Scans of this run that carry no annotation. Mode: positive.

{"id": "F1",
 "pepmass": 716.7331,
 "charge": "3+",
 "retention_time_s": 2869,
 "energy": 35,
 "peaks": [[1982.4392,999],[1001.4519,967],[1087.6902,893],[667.9379,847],[951.6213,738],[952.3462,691],[1088.7142,648],[1061.6089,521],[1996.8158,516],[1002.1526,396],[517.5723,389],[544.3181,375],[634.8941,342],[1062.6606,317]]}

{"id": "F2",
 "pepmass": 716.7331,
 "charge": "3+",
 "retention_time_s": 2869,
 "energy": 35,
 "peaks": [[1001.3955,999],[668.1158,850],[1087.6565,819],[951.9038,808],[1061.6082,762],[1088.7332,470],[1983.7015,452],[634.7985,405],[544.4977,384],[1062.6948,350],[691.8498,276],[465.8992,265],[475.1359,260],[877.6172,251]]}

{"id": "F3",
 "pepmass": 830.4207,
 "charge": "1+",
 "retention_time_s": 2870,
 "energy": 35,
 "peaks": [[506.3341,999],[674.3480,638],[812.3802,291],[608.4349,219],[647.4292,202],[731.3719,145],[284.1400,143],[665.3624,105],[590.4944,100],[794.4858,86],[814.9293,82],[806.3696,66],[341.3154,57],[580.3688,52]]}

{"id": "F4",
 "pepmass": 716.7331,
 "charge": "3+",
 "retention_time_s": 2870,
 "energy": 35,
 "peaks": [[951.9040,999],[1087.6848,685],[1001.4478,680],[668.0593,354],[1088.7029,336],[668.7591,298],[877.5700,262],[1002.2901,262],[1061.5205,253],[1062.6414,242],[517.4053,233],[952.8352,230],[545.3466,229],[1997.7483,220]]}

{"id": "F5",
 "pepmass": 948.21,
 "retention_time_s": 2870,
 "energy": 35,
 "peaks": [[900.3583,999],[931.3287,761],[891.6707,628],[852.4869,535],[807.8995,412],[832.1453,329],[806.4917,254],[752.6171,227],[883.0829,202],[898.5899,200],[685.8355,190],[884.3233,182],[896.4869,152],[728.2506,134]]}

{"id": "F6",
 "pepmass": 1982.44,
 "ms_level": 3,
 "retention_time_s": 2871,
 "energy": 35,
 "peaks": [[1968.8979,999],[1930.2239,78],[1979.9985,77],[1966.1907,76],[1700.3203,71],[1872.0701,62],[1963.7227,50],[1836.0840,48],[1954.6511,34],[1911.1001,26],[1840.6836,25],[1940.2581,23],[1773.9543,21]]}

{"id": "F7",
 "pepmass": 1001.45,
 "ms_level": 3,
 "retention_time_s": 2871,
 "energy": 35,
 "peaks": [[987.4426,999],[992.4792,330],[988.3027,161],[951.5697,147],[743.2068,138],[952.2410,126],[966.2141,100],[916.6809,94],[830.9176,89],[873.4312,89],[781.6572,80],[871.6445,71],[666.1633,66],[940.7684,64]]}

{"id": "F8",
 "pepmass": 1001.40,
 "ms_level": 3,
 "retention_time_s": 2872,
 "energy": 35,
 "peaks": [[987.1378,999],[951.5496,748],[987.7678,624],[979.0369,286],[885.5303,248],[938.2610,238],[702.5604,230],[806.7164,225],[612.7272,149],[276.9712,127],[965.8621,114],[952.2908,96],[765.2334,80],[631.4020,79]]}

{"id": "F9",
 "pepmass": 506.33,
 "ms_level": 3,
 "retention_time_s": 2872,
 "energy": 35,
 "peaks": [[284.2041,999],[341.2697,695],[256.1944,494],[488.3071,376],[212.3846,266],[409.1989,252],[290.1885,97]]}

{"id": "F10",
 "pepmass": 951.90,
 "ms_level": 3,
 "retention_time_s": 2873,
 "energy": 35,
 "peaks": [[641.7455,999],[845.5479,939],[937.5331,937],[938.4288,876],[922.3209,767],[836.9788,721],[812.3884,633],[861.0777,614],[728.3560,599],[908.1707,514],[878.5617,484],[929.9465,480],[865.0815,471],[889.1932,470]]}

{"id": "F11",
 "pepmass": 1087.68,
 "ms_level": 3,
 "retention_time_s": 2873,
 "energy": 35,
 "peaks": [[940.6346,999],[1069.7573,711],[912.5029,325],[615.3414,302],[730.5325,200],[958.8496,190],[612.5438,112],[341.4520,108],[566.6028,105],[1070.9510,101],[711.0148,100],[955.7716,94],[440.5324,91],[990.9038,90]]}

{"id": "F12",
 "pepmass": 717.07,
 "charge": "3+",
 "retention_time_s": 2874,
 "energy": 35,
 "peaks": [[1001.3569,999],[952.2144,971],[1087.7791,786],[668.1802,712],[1937.3367,660],[517.6315,435],[544.4337,384],[1061.6207,314],[1088.8113,301],[895.3792,298],[951.6033,273],[877.5738,272],[1922.8977,270],[634.9788,256]]}

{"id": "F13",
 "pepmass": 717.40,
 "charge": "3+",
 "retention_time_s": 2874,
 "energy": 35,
 "peaks": [[1001.1268,999],[1001.9805,932],[668.0679,849],[951.9185,781],[1087.6270,664],[1988.7897,626],[1061.6094,515],[1978.3553,484],[1922.0175,470],[531.6058,431],[1088.7173,391],[1974.4529,324],[517.3991,318],[1062.5994,300]]}

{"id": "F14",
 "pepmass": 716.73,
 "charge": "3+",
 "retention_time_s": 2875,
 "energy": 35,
 "peaks": [[1996.4530,999],[1001.4050,679],[1087.7139,459],[1922.5016,383],[1929.7269,369],[1061.5969,351],[1949.5565,333],[951.6453,317],[634.9421,296],[1981.6801,295],[952.3074,273],[668.3260,264],[517.6110,239],[1088.8127,229]]}

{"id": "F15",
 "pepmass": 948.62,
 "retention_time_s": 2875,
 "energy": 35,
 "peaks": [[927.8029,999],[909.9869,610],[893.9167,495],[915.4710,490],[902.5380,447],[726.4681,324],[426.2506,306],[721.2674,257],[872.9128,232],[491.8767,210],[821.7143,206],[828.7628,186],[808.6492,163],[813.1794,162]]}

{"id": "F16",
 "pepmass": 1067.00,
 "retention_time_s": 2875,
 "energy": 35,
 "peaks": [[1014.1384,999],[1002.6169,788],[1006.1301,657],[990.3184,653],[490.1107,560],[1023.1670,443],[1044.5026,432],[1043.1785,318],[1045.1455,313],[1049.7109,252],[1015.7740,247],[1003.9258,206],[669.7480,140],[982.6788,121]]}

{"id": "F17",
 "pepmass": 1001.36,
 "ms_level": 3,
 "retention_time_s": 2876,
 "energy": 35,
 "peaks": [[987.4189,999],[952.3022,371],[873.2607,360],[992.6190,306],[921.2683,260],[878.5438,251],[988.4568,223],[469.5947,170],[893.1801,129],[937.2056,97],[700.8604,59],[743.5651,55],[957.1000,43],[611.8000,40]]}

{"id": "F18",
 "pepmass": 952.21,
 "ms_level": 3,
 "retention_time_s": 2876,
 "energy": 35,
 "peaks": [[872.6920,999],[938.1902,866],[606.6714,859],[942.6795,712],[933.9941,584],[943.3250,549],[870.4442,519],[931.2444,442],[298.9408,430],[843.9389,410],[865.9250,323],[878.4016,280],[830.0584,266],[647.1766,266]]}

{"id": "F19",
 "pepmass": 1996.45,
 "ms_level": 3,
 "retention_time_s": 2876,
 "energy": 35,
 "peaks": [[1918.2822,999],[1935.6814,971],[1961.2917,920],[1943.6270,832],[1991.7361,733],[1908.1902,575],[1948.6587,501],[1882.0842,430],[1964.1917,355],[1863.8745,350],[1839.9507,332],[1990.3054,328],[1919.2075,283],[1874.2927,258]]}

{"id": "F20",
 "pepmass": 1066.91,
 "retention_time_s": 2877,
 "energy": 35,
 "peaks": [[1014.1406,999],[1023.2715,816],[1043.0078,633],[1006.1270,453],[940.8687,297],[1055.6283,259],[955.8628,221],[994.3408,180],[895.5386,144],[1020.9788,124],[1005.0353,121],[986.0161,108],[1039.8330,104],[1007.9501,99]]}

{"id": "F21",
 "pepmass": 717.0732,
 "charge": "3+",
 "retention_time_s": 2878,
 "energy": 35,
 "peaks": [[1087.5958,999],[951.7297,846],[668.0554,761],[517.7230,741],[1001.3338,635],[1062.5854,392],[1061.6095,375],[1974.8300,374],[1088.7458,370],[544.7528,361],[952.5457,350],[1769.5626,337],[634.9682,284],[890.2830,268]]}

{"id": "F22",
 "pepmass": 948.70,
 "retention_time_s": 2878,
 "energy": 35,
 "peaks": [[901.8647,999],[882.8104,457],[856.0869,370],[928.5186,270],[893.8474,183],[917.3200,166],[812.8050,160],[883.9459,130],[919.4749,123],[828.8871,116],[894.7015,111],[897.1114,104],[874.9632,98],[734.0755,87]]}

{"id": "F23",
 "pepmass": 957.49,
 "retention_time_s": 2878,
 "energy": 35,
 "peaks": [[891.6016,999],[824.1038,515],[917.3425,347],[914.9775,277],[794.7791,270],[426.3859,265],[427.4511,263],[934.4383,258],[756.3917,255],[843.9240,239],[898.6251,235],[868.1649,235],[873.2296,231],[580.3024,226]]}

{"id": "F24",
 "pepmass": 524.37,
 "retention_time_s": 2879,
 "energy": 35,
 "peaks": [[506.3917,999],[514.6898,205],[184.0665,150],[458.1708,71],[377.1835,50],[357.0455,50],[478.4162,39],[411.3677,26],[330.8994,25],[361.4301,21]]}

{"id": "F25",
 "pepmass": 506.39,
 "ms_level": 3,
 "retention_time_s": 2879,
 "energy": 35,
 "peaks": [[447.3914,999],[315.0524,132],[489.4800,45],[463.2862,34],[162.8885,31],[458.2520,25]]}

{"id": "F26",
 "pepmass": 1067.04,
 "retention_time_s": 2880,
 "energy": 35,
 "peaks": [[993.1110,999],[1006.1377,484],[976.2808,289],[990.5292,256],[940.7769,251],[916.8492,228],[986.2991,205],[1005.2081,193],[960.7953,171],[963.7712,162],[1013.3519,160],[1023.2173,150],[1014.9324,142],[977.5093,132]]}

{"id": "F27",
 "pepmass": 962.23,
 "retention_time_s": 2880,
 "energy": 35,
 "peaks": [[903.1799,999],[858.7027,722],[944.9007,693],[942.2531,626],[940.1999,605],[896.9747,414],[486.6651,361],[942.9615,306],[588.2692,265],[936.7131,245],[923.7864,235],[655.5469,200],[523.2938,179],[637.2008,163]]}

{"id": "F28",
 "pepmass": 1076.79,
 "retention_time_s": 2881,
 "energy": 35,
 "peaks": [[1003.8052,999],[1055.0884,991],[1042.3447,862],[964.5710,661],[1051.2534,419],[1028.8176,285],[441.0516,246],[993.9514,192],[727.7821,112],[998.5049,90],[994.8826,89],[999.4426,84],[344.0388,77],[521.6249,69]]}

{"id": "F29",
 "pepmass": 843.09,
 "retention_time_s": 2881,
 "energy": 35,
 "peaks": [[826.9359,999],[826.1644,931],[810.4464,817],[742.1825,574],[616.3953,536],[722.4025,459],[830.7088,361],[714.8742,357],[614.5141,314],[813.5741,301],[792.2111,293],[824.3935,285],[706.2985,245],[725.3101,237]]}

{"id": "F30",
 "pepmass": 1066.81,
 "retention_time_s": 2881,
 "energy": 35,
 "peaks": [[1043.8802,999],[1023.1154,825],[1004.9553,796],[993.1205,555],[963.0559,520],[1020.5581,432],[1006.1083,384],[1045.1753,254],[985.0886,246],[1033.8735,227],[1054.7273,209],[1042.9233,169],[1027.5382,167],[1032.4504,142]]}

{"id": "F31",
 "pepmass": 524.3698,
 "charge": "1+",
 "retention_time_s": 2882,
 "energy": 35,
 "peaks": [[506.3486,999],[183.9777,167],[507.4718,69],[437.8506,47],[437.2476,36],[343.9719,28],[463.6725,23],[465.8488,23],[298.3335,21]]}

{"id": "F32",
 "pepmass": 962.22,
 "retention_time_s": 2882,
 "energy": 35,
 "peaks": [[937.2065,999],[802.8858,428],[640.7685,366],[869.6312,296],[906.1139,276],[904.7826,264],[878.3592,223],[943.7183,196],[781.4530,170],[937.9305,152],[922.6387,114],[917.2065,111],[930.6267,109],[840.3138,101]]}

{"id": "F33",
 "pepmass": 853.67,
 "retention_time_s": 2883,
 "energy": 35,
 "peaks": [[842.5197,999],[803.4222,994],[710.6497,649],[795.5352,597],[836.3582,593],[486.3578,444],[792.6777,440],[844.0182,432],[472.4545,430],[557.2698,387],[600.3077,383],[496.2524,367],[835.5128,342],[833.5258,320]]}

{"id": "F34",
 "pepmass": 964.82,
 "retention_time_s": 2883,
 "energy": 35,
 "peaks": [[931.7213,999],[921.2946,707],[805.1129,565],[887.7900,465],[941.5056,415],[438.4172,297],[750.2106,274],[928.8329,269],[951.3286,244],[926.9349,240],[948.1371,221],[877.1705,175],[851.4411,164],[900.2597,163]]}

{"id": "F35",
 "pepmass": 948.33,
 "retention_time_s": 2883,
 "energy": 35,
 "peaks": [[894.3528,999],[920.3361,885],[930.8920,559],[895.7706,489],[657.9399,409],[806.6656,373],[897.8290,358],[921.5175,354],[883.0428,324],[922.9713,318],[906.5187,263],[685.3021,256],[872.8808,233],[819.2717,228]]}

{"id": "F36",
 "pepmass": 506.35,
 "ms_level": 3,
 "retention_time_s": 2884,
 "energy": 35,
 "peaks": [[447.3361,999],[373.7290,81],[457.9950,80],[389.3962,73],[171.6698,59],[350.2025,59],[271.5719,37],[323.5085,34],[462.0601,33]]}

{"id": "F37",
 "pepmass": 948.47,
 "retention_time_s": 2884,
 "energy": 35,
 "peaks": [[901.5255,999],[893.6431,771],[812.6983,496],[933.0190,345],[930.3737,331],[936.0981,293],[657.4236,285],[883.3281,271],[492.1687,170],[817.6220,169],[910.5453,134],[561.4286,118],[421.1960,114],[350.3037,108]]}

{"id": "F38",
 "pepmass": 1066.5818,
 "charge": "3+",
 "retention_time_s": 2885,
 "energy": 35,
 "peaks": [[1941.5452,999],[1168.9919,957],[1158.9060,860],[1993.7316,681],[1985.3165,487],[1134.2125,456],[1869.8602,356],[1038.0278,352],[1112.7272,347],[1092.1504,338],[1148.9360,317],[1957.4767,249],[1979.1620,245],[963.7261,236]]}

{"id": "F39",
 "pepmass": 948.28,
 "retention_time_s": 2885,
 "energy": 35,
 "peaks": [[919.5383,999],[916.6653,634],[925.6495,470],[882.5219,455],[853.4359,354],[930.5488,315],[923.9040,304],[902.2574,272],[851.4284,252],[872.0596,212],[911.8154,172],[657.6107,167],[646.9246,163],[818.1190,162]]}

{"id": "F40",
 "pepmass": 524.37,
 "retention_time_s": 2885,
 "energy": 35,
 "peaks": [[506.4182,999],[184.0782,118],[465.3644,65],[511.6085,54],[486.1306,40],[432.8117,29],[419.2979,28],[395.1696,26],[320.7673,25],[494.0269,23],[477.8588,22],[454.8195,22]]}

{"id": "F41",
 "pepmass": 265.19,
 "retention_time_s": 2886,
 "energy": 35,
 "peaks": [[218.1485,999],[201.2139,250],[219.2223,134],[247.0166,36]]}

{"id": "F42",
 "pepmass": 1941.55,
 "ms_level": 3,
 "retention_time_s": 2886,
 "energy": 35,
 "peaks": [[1837.7798,999],[1868.6191,189],[1570.1438,157],[1857.8677,154],[881.0253,136],[1926.3975,113],[1898.2957,111],[1846.6001,65],[1772.0908,54],[1766.2732,50],[1003.2138,41],[1852.6602,31],[1861.2529,30],[1567.7266,27]]}

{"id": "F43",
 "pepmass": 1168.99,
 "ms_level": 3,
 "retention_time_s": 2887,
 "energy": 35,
 "peaks": [[1124.3840,999],[1148.6492,890],[1134.6246,448],[986.0861,350],[928.9478,173],[928.3105,149],[895.0615,108]]}

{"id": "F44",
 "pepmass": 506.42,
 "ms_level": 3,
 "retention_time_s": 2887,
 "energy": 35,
 "peaks": [[447.2987,999],[163.0133,74],[478.3560,60],[368.6283,49],[460.1334,45],[184.0562,34],[311.2805,33]]}

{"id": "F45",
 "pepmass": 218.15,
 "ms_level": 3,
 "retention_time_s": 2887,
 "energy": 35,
 "peaks": [[201.1340,999]]}

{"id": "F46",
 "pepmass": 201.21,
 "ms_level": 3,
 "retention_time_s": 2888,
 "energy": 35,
 "peaks": [[145.0566,999],[159.1014,896],[131.0476,658],[133.0808,598],[158.0494,176],[93.0818,144],[173.2347,98],[107.1330,62],[94.8230,47],[75.7340,38]]}

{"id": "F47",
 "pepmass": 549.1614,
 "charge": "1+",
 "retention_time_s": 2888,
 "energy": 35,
 "peaks": [[271.1161,999],[403.1350,304]]}

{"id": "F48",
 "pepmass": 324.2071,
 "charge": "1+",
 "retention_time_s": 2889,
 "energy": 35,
 "peaks": [[268.1714,999],[212.1103,31]]}

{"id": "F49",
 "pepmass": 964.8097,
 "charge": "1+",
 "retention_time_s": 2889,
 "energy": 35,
 "peaks": [[894.0664,999],[907.5810,414],[946.4686,355],[936.9708,353],[896.8649,330],[885.7199,306],[906.3865,270],[919.9943,214],[953.1538,211],[615.5143,202],[920.8475,201],[722.7485,184],[932.0586,172],[918.4551,168]]}

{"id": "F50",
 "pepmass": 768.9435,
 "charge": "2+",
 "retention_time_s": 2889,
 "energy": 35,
 "peaks": [[1097.6469,999],[1098.6891,475],[327.2353,273],[606.1978,219],[549.4911,185],[440.2407,149],[803.5808,144],[1211.3876,142],[662.8306,141],[703.6713,72],[944.8874,71],[1099.7329,69],[779.0212,62],[863.4288,62]]}

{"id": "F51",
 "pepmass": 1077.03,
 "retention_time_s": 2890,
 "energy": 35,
 "peaks": [[1017.5438,999],[1056.1764,724],[1051.9922,596],[997.4509,522],[986.0198,381],[1033.5284,269],[1027.1013,210],[806.9878,189],[350.3752,174],[379.0422,123],[421.7003,114],[1031.2632,111],[410.3787,110],[508.2246,102]]}

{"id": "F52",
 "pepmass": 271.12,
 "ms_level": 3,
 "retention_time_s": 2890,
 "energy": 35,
 "peaks": [[210.9354,999],[225.1549,725],[266.1713,395],[203.0487,341],[145.0065,315],[153.1126,263]]}

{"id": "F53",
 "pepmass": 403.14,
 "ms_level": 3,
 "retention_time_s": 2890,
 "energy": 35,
 "peaks": [[271.0399,999],[367.2765,233],[385.1502,216],[336.9641,23],[306.2849,22]]}

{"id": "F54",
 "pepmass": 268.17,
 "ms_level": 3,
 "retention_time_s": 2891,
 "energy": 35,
 "peaks": [[212.0938,999],[252.1211,66]]}

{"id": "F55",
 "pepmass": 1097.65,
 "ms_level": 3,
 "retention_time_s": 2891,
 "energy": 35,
 "peaks": [[984.6172,999],[1080.6062,939],[1079.7153,440],[758.2944,372],[1062.6096,343],[924.3436,299],[1019.6139,295],[967.6650,266],[792.3809,214],[943.6953,184],[966.7300,169],[856.0497,147],[775.8998,139],[768.8053,128]]}

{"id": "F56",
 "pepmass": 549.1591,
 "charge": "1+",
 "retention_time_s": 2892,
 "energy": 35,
 "peaks": [[271.0862,999],[403.2104,312]]}

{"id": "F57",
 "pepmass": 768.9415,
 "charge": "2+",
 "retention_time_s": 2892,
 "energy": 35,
 "peaks": [[1097.6729,999],[606.0615,195],[1210.6423,185],[1098.6558,151],[891.5218,139],[327.1927,127],[440.1536,109],[662.4144,102],[549.4456,80],[703.6154,73],[943.6470,56],[759.9432,55],[752.9158,50],[663.1284,42]]}

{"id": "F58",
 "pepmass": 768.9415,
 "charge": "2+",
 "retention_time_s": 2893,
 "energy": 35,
 "peaks": [[1097.6917,999],[1098.7495,448],[549.4837,163],[662.6938,162],[606.2447,158],[440.1286,154],[327.0097,151],[1210.6360,104],[1211.6675,95],[594.5714,72],[751.1233,59],[804.2527,49],[745.4715,49],[808.1602,46]]}

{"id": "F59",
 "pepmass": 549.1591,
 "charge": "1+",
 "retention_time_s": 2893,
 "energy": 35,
 "peaks": [[271.0557,999],[272.1173,423],[404.1639,216],[403.2100,171],[487.0784,42],[534.2297,36],[275.9395,28]]}

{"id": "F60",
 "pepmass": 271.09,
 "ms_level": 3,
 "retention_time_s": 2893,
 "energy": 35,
 "peaks": [[229.0585,999],[152.8811,849],[118.8990,259],[225.1502,246],[145.0630,201],[203.1986,161],[163.0406,150],[125.1058,145],[117.7999,144],[175.3956,141],[211.1962,101],[120.9595,90],[173.2170,63],[214.7785,36]]}

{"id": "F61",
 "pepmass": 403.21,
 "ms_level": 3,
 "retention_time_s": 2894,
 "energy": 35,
 "peaks": [[271.0652,999],[385.1798,284],[367.1930,236],[337.0602,84],[313.4160,28]]}

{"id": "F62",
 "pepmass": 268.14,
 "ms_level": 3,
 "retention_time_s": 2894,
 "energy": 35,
 "peaks": [[212.1452,999],[252.1776,76]]}

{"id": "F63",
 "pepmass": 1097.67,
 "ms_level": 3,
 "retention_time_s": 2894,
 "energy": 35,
 "peaks": [[984.6343,999],[1080.4503,699],[966.6676,293],[1063.8367,110],[758.4149,107],[949.5785,106],[812.5482,103],[938.2472,96],[1000.4193,92],[749.5226,90],[1052.9100,68],[863.2709,56],[1081.2667,55],[810.5907,54]]}

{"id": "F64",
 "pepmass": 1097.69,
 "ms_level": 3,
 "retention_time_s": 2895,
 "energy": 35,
 "peaks": [[1080.6565,999],[984.6696,710],[966.7805,253],[1079.5028,245],[810.4386,212],[855.4784,195],[921.4972,156],[373.3753,147],[1035.4624,127],[856.4087,124],[926.2950,116],[460.2546,108],[1000.4717,108],[782.4666,102]]}

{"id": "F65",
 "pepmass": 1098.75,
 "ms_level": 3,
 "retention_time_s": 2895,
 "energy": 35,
 "peaks": [[985.7294,999],[1081.9673,936],[758.6137,798],[759.4650,750],[358.6841,648],[985.1278,594],[944.6534,584],[706.3903,551],[967.3269,504],[743.1388,432],[680.2322,302],[1019.9153,300],[566.5262,248],[828.2860,247]]}

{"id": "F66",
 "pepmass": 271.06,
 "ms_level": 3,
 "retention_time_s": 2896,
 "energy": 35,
 "peaks": [[152.8986,999],[225.1482,704],[203.0690,255],[229.1164,222],[230.3050,174],[162.7492,116],[144.8052,78],[121.0325,67],[91.4806,53],[160.4870,45],[154.1893,28],[130.9750,23]]}

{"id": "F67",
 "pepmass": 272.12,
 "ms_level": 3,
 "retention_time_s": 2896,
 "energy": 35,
 "peaks": [[114.7268,999]]}

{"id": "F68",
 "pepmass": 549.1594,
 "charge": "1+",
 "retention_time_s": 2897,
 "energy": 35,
 "peaks": [[271.0839,999],[403.1113,282]]}

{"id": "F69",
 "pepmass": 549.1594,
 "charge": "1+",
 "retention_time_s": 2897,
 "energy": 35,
 "peaks": [[271.0732,999],[272.1312,550],[403.0788,248],[404.1945,225],[540.9709,24],[386.1628,21]]}

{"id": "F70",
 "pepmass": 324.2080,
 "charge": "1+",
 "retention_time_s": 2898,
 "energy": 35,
 "peaks": [[268.1267,999],[211.9999,25]]}

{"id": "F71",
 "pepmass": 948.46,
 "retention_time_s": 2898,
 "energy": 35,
 "peaks": [[928.2692,999],[916.4606,784],[910.9605,757],[925.7962,740],[887.0020,679],[812.9114,652],[901.8250,638],[893.7518,544],[880.3735,489],[909.3624,439],[932.9503,418],[831.1016,387],[921.2372,383],[780.3527,342]]}

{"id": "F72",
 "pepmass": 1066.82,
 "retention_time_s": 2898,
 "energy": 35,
 "peaks": [[1005.8297,999],[1002.5792,797],[992.6467,746],[1013.4335,518],[1039.6250,407],[1011.8280,326],[1014.4894,312],[975.1267,300],[935.2986,244],[993.2787,240],[976.5168,240],[826.8180,170],[902.8064,149],[824.2390,129]]}

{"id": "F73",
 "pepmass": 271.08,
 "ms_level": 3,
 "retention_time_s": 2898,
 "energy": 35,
 "peaks": [[153.0109,999],[225.0907,952],[229.0489,713],[243.2162,539],[203.0216,432],[162.8251,194],[145.1596,157],[77.0285,88],[214.9741,67],[119.1008,63],[185.0079,62],[133.2534,59],[120.8209,42],[135.1308,20]]}

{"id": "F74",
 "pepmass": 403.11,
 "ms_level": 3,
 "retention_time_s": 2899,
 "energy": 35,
 "peaks": [[271.0838,999],[367.2660,313],[385.2100,291],[337.3340,92],[313.2242,30]]}

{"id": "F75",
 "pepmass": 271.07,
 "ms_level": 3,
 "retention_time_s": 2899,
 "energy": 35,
 "peaks": [[153.1598,999],[229.9811,370],[121.9934,364],[154.1819,250],[203.4990,174],[202.8455,168],[226.0266,168],[244.0442,157],[162.7878,137],[225.0107,127]]}

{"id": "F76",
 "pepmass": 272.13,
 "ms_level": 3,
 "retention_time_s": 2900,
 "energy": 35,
 "peaks": [[152.8421,999],[153.9810,925],[244.2384,725],[230.1981,345],[212.1867,280],[121.7163,277],[74.3338,135],[198.3217,127],[202.8457,117]]}

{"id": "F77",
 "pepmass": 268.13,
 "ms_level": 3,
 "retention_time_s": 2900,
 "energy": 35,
 "peaks": [[212.0225,999],[252.1305,94]]}

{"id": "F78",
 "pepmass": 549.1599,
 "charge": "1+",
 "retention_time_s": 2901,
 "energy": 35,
 "peaks": [[271.1054,999],[272.1302,306],[403.1341,265],[404.2355,84]]}

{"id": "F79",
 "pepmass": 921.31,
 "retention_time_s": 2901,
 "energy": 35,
 "peaks": [[901.0499,999],[887.0140,611],[844.8193,601],[521.5237,375],[884.3820,314],[698.9074,308],[687.8683,256],[848.8513,201],[832.5884,193],[790.0417,174],[897.2996,166],[812.8972,165],[834.2524,163],[866.8095,156]]}

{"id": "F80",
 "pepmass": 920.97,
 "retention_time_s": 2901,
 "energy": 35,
 "peaks": [[824.1851,999],[886.7771,854],[832.0151,831],[866.2465,774],[905.5479,764],[883.8759,673],[852.2954,623],[900.6893,549],[737.9617,539],[844.6067,440],[889.7891,380],[523.5972,347],[852.9561,340],[433.3280,338]]}

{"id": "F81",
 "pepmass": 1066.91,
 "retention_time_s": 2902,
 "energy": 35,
 "peaks": [[1005.2601,999],[992.9508,309],[962.5707,190],[1014.3555,178],[1013.7511,157],[1006.0404,155],[1043.3884,150],[985.5266,147],[1055.2974,130],[1022.4845,103],[1020.6475,73],[1024.3223,64],[929.5859,61],[1041.1958,55]]}

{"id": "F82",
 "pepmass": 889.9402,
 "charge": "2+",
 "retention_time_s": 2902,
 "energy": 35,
 "peaks": [[984.7227,999],[961.0311,964],[1152.7557,877],[743.9586,766],[1031.3933,657],[850.8978,638],[833.7430,623],[871.4518,580],[775.5045,536],[1100.9479,534],[970.7808,500],[826.9374,447],[830.7242,357],[875.3046,354]]}

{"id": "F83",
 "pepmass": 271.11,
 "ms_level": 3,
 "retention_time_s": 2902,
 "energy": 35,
 "peaks": [[271.1135,999],[153.2582,932],[230.1842,874],[145.0125,693],[203.0593,408],[228.9668,349],[225.3348,286],[243.2769,164],[186.0181,80],[60.8285,57],[204.1267,57]]}

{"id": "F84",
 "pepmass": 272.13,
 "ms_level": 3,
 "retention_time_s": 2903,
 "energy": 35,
 "peaks": [[135.0109,999],[153.0165,722]]}

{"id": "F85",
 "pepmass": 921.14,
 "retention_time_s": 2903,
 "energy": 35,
 "peaks": [[816.3791,999],[817.9727,921],[887.2089,712],[773.9466,467],[849.5319,454],[852.5372,422],[871.9914,419],[745.3282,411],[831.8638,404],[875.7848,394],[900.6995,392],[884.2438,382],[883.2493,371],[709.4006,271]]}

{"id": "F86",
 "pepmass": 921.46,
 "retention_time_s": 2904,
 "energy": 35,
 "peaks": [[890.2269,999],[876.2567,629],[901.1347,612],[631.4341,490],[888.6606,469],[884.4714,430],[887.3849,376],[774.1008,315],[823.9478,302],[674.8842,261],[902.5695,238],[700.8935,201],[783.2105,170],[676.1036,167]]}

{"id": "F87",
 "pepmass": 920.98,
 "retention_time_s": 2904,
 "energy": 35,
 "peaks": [[889.9498,999],[886.8863,940],[883.5170,643],[876.2741,524],[847.7784,466],[773.9572,455],[898.6204,453],[849.4525,323],[897.9246,289],[700.8282,286],[768.7130,272],[887.8258,261],[902.2159,244],[900.8447,209]]}

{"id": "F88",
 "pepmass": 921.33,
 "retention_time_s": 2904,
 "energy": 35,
 "peaks": [[887.1475,999],[890.6198,659],[782.9598,425],[876.3521,373],[603.2260,304],[709.8914,301],[832.8722,289],[823.6259,262],[546.3571,234],[884.1770,230],[833.5954,218],[889.7940,211],[897.3260,193],[872.0724,183]]}

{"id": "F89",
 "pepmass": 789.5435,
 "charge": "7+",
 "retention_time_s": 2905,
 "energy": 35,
 "peaks": [[876.1550,999],[1970.6700,838],[989.7207,748],[889.8313,718],[864.5027,691],[1917.3693,666],[1896.9059,622],[887.1426,593],[965.0540,463],[884.1203,461],[844.1909,350],[743.1331,315],[932.9290,284],[1015.7901,263]]}

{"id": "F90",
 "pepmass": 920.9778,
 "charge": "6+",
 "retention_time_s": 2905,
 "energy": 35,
 "peaks": [[1067.7688,999],[1064.1831,731],[989.7789,630],[1065.7375,448],[995.5146,429],[965.1103,414],[1997.3995,272],[876.1417,266],[1947.5973,234],[902.8735,219],[1079.8650,207],[1060.8088,207],[960.6311,200],[1043.9589,180]]}

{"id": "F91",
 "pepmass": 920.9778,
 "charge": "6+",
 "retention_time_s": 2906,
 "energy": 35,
 "peaks": [[1067.8938,999],[990.0505,502],[965.3274,390],[1064.4067,374],[1065.7622,241],[995.3920,216],[889.9542,160],[1964.4972,153],[1080.0566,152],[1038.3770,145],[1993.5336,141],[1060.9460,140],[1022.3890,132],[883.9807,130]]}

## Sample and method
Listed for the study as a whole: food metagenome, blank sample
Acquired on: LTQ-FT (Thermo Fisher Scientific)
Sample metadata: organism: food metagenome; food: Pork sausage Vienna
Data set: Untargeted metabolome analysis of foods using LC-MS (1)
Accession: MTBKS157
